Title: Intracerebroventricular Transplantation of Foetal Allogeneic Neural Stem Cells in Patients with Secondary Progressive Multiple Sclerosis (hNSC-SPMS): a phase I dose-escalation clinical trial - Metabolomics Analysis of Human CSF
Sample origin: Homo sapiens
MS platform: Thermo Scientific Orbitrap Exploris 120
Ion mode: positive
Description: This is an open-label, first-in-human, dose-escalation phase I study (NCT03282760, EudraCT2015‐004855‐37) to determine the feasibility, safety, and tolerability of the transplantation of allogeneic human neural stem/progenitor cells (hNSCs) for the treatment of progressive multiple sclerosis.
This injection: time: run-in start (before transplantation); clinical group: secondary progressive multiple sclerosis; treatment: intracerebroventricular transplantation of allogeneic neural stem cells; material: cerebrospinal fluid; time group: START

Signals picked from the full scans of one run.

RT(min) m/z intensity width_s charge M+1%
3.82 346.9007 4.7e5 1 - -
3.82 217.0070 4.2e5 1 - -
3.82 406.2743 4.1e5 4 2 58
3.82 134.9539 3.8e5 2 - -
3.82 148.9688 3.6e5 2 - -
3.82 348.8993 3.0e5 1 - -
3.82 119.5139 3.0e5 5 - -
3.82 261.4653 2.7e5 4 - -
3.82 150.9958 2.5e5 9 - -
3.82 124.5227 2.2e5 2 - -
3.82 217.9433 2.0e5 2 - -
3.82 702.2140 1.9e5 12 - -
3.82 224.9918 1.6e5 8 - -
3.82 441.8118 1.6e5 1 - -
3.82 326.9371 1.6e5 2 - -
3.82 105.5201 7.4e5 8 - -
3.82 420.2899 5.8e5 4 2 56
3.82 116.5168 5.0e5 2 - -
3.82 72.9906 4.6e5 2 - -
3.82 108.0231 4.4e5 5 - -
3.82 122.5249 3.8e5 2 - -
3.82 96.0036 3.2e5 2 - -
3.82 114.5158 3.1e5 3 - -
3.82 101.0102 2.9e5 4 - -
3.82 432.2901 2.8e5 2 - -
3.82 399.7584 2.5e5 3 - -
3.82 91.0013 2.3e5 3 - -
3.82 117.0154 2.2e5 2 - -
3.82 105.0088 2.2e5 4 - -
3.82 77.0012 2.2e5 5 - -
3.82 483.2604 1.9e5 2 - -
3.82 105.9632 1.9e5 1 - -
3.82 811.6690 1.8e5 2 - -
3.82 150.9658 1.7e5 3 - -
3.83 123.9549 6.9e5 3 - -
3.83 107.0200 6.8e5 6 - -
3.83 125.5296 3.7e5 6 - -
3.83 155.9873 3.6e5 5 - -
3.83 333.0474 3.2e5 6 - -
3.83 166.9801 2.4e5 3 - -
3.83 193.5040 2.4e5 2 - -
3.83 707.1695 1.8e5 5 - -
3.83 160.9643 1.6e5 4 - -
3.83 67.9958 2.9e5 3 - -
3.83 155.9745 2.1e5 8 - -
3.83 267.1955 1.4e5 4 - -
3.83 234.1320 6.4e5 5 2 44
3.83 89.0109 4.0e5 5 - -
3.83 125.9537 3.7e5 3 - -
3.83 154.9670 3.6e5 8 - -
3.83 129.5357 3.3e5 4 - -
3.83 201.9910 2.9e5 8 - -
3.83 225.0605 1.4e5 4 - -
3.83 156.9942 1.2e5 2 - -
3.84 100.0141 5.1e5 5 - -
3.84 251.9346 2.7e5 5 - -
3.84 137.0375 2.4e5 6 - -
3.84 133.0329 2.1e5 2 - -
3.84 107.5175 1.9e5 8 - -
3.84 270.1062 1.3e5 3 - -
3.84 703.2147 1.3e5 2 - -
3.84 119.0294 5.3e5 2 - -
3.84 98.0162 4.9e5 2 - -
3.84 125.5356 3.5e5 7 - -
3.84 213.9462 3.1e5 4 - -
3.84 96.9609 2.2e5 6 - -
3.84 429.0888 1.8e5 37 - -
3.84 254.6452 1.8e5 2 - -
3.84 118.0298 1.5e5 2 - -
3.84 221.9940 1.3e5 3 - -
3.85 200.9957 5.4e5 6 - -
3.85 173.0301 5.2e5 11 - -
3.85 300.0552 3.6e5 6 - -
3.85 259.0286 2.9e5 6 - -
3.85 407.8198 2.5e5 5 - -
3.85 456.1682 2.5e5 8 - -
3.85 78.5005 1.2e5 3 - -
3.85 282.2791 1.1e5 2 - -
3.85 117.5301 4.7e5 8 - -
3.85 96.5150 3.0e5 4 - -
3.85 556.1738 2.7e5 2 - -
3.85 296.5381 2.3e5 7 - -
3.85 131.0219 2.1e5 8 - -
3.85 131.0234 1.8e5 4 - -
3.85 127.9722 1.8e5 7 - -
3.85 147.9837 1.6e5 8 - -
3.85 127.9795 1.5e5 10 - -
3.85 153.9982 1.4e5 3 - -
3.86 249.9390 3.1e5 6 - -
3.86 108.0151 2.9e5 11 - -
3.86 206.0203 2.6e5 2 - -
3.86 288.8925 2.1e5 4 - -
3.86 562.1287 1.6e5 2 - -
3.86 405.8244 1.4e5 3 - -
3.86 537.1499 2.8e5 26 - -
3.86 72.9372 2.3e5 5 - -
3.86 196.9936 1.9e5 4 - -
3.86 164.9939 1.7e5 1 - -
3.86 132.9773 1.2e5 4 - -
3.87 296.0380 4.9e5 10 - -
3.87 113.0294 3.4e5 3 - -
3.87 98.0162 2.9e5 4 - -
3.87 165.9828 2.8e5 9 - -
3.87 101.0118 2.3e5 3 - -
3.87 83.0605 2.0e5 10 - -
3.87 119.5171 1.8e5 3 - -
3.87 369.3518 1.7e5 6 - -
3.87 631.1933 1.3e5 1 - -
3.87 119.5230 4.9e5 10 - -
3.87 141.9950 3.2e5 9 - -
3.87 193.9891 2.6e5 5 - -
3.87 261.8897 1.7e5 5 - -
3.87 160.9696 1.4e5 3 - -
3.87 536.1662 1.2e5 3 - -
3.87 224.0670 1.2e5 3 - -
3.87 295.8707 1.1e5 2 - -
3.88 131.0351 4.9e5 3 - -
3.88 117.0250 2.0e5 6 - -
3.88 114.0216 1.5e5 4 - -
3.88 190.0713 1.1e5 2 - -
3.88 112.9670 2.5e5 5 - -
3.88 105.0165 3.3e5 3 - -
3.88 133.9747 1.6e5 12 - -
3.88 862.8512 1.4e5 2 - -
3.89 318.8867 4.1e5 4 - -
3.89 300.5555 1.7e5 2 - -
3.89 110.0076 1.7e5 8 - -
3.89 150.0142 3.0e5 13 - -
3.89 138.4800 2.2e5 6 - -
3.89 111.5302 1.8e5 8 - -
3.89 297.0367 1.7e5 8 - -
3.90 174.9534 4.6e5 4 - -
3.90 594.1583 2.6e5 26 1 61
3.90 165.9941 1.6e5 6 - -
3.90 131.9299 1.5e5 5 - -
3.90 213.9830 1.4e5 3 - -
3.90 177.9812 1.2e5 2 - -
3.90 277.8601 1.1e5 2 - -
3.90 890.6481 4.5e5 2 - -
3.90 890.4460 2.3e5 4 - -
3.90 835.0451 1.4e5 3 - -
3.91 891.5792 3.1e5 4 - -
3.91 890.5816 2.1e5 3 - -
3.91 891.5128 4.9e5 1 - -
3.91 955.2632 3.5e5 2 - -
3.91 891.7803 2.9e5 4 - -
3.91 191.0012 1.4e5 2 - -
3.91 562.1299 1.4e5 2 - -
3.92 955.1916 4.0e5 3 - -
3.92 555.1764 3.6e5 38 - -
3.92 890.3787 2.4e5 4 - -
3.92 890.3119 1.8e5 1 - -
3.92 120.5257 1.1e5 5 - -
3.92 891.7121 4.3e5 3 - -
3.92 835.9192 3.7e5 2 - -
3.92 122.9640 1.4e5 2 - -
3.92 836.1058 2.8e5 5 - -
3.92 890.7789 2.3e5 2 - -
3.92 282.9104 2.2e5 5 - -
3.92 744.5904 1.1e5 2 - -
3.93 955.1205 2.9e5 4 - -
3.93 834.9191 2.9e5 4 - -
3.93 786.9827 1.9e5 3 - -
3.93 95.0440 1.4e5 5 - -
3.93 835.9807 2.8e5 3 - -
3.93 835.2303 1.6e5 2 - -
3.93 129.5357 9.8e4 1 - -
3.94 836.0423 2.7e5 1 - -
3.94 786.6883 2.3e5 2 - -
3.94 891.4455 1.9e5 5 - -
3.94 185.9888 1.3e5 1 - -
3.94 249.5928 1.2e5 7 - -
3.94 156.9906 7.6e5 2 - -
3.94 891.3796 3.2e5 2 - -
3.94 891.8469 2.8e5 3 - -
3.94 953.8342 2.5e5 3 - -
3.94 169.9603 1.0e5 6 - -
3.94 340.2847 9.9e4 7 - -
3.94 611.1687 8.5e4 2 - -
3.95 953.9781 2.7e5 1 - -
3.95 835.8568 2.6e5 4 - -
3.95 67.9958 1.1e5 7 - -
3.95 522.1363 1.1e5 7 - -
3.95 112.5197 5.1e5 7 - -
3.95 834.8574 1.5e5 2 - -
3.95 142.9912 1.1e5 4 - -
3.95 249.9571 1.0e5 2 - -
3.95 110.5416 9.7e4 9 - -
3.96 955.4778 2.1e5 4 - -
3.96 953.9057 1.8e5 3 - -
3.96 193.9773 1.0e5 8 - -
3.96 536.1662 9.9e4 2 - -
3.96 101.0112 1.3e5 4 - -
3.96 157.9885 1.2e5 21 - -
3.97 130.9583 8.3e4 2 - -
3.97 140.9513 1.0e5 3 - -
3.98 955.4070 3.9e5 2 - -
3.98 98.0162 2.4e5 3 - -
3.98 131.0351 1.4e5 4 - -
3.98 129.5357 1.1e5 3 - -
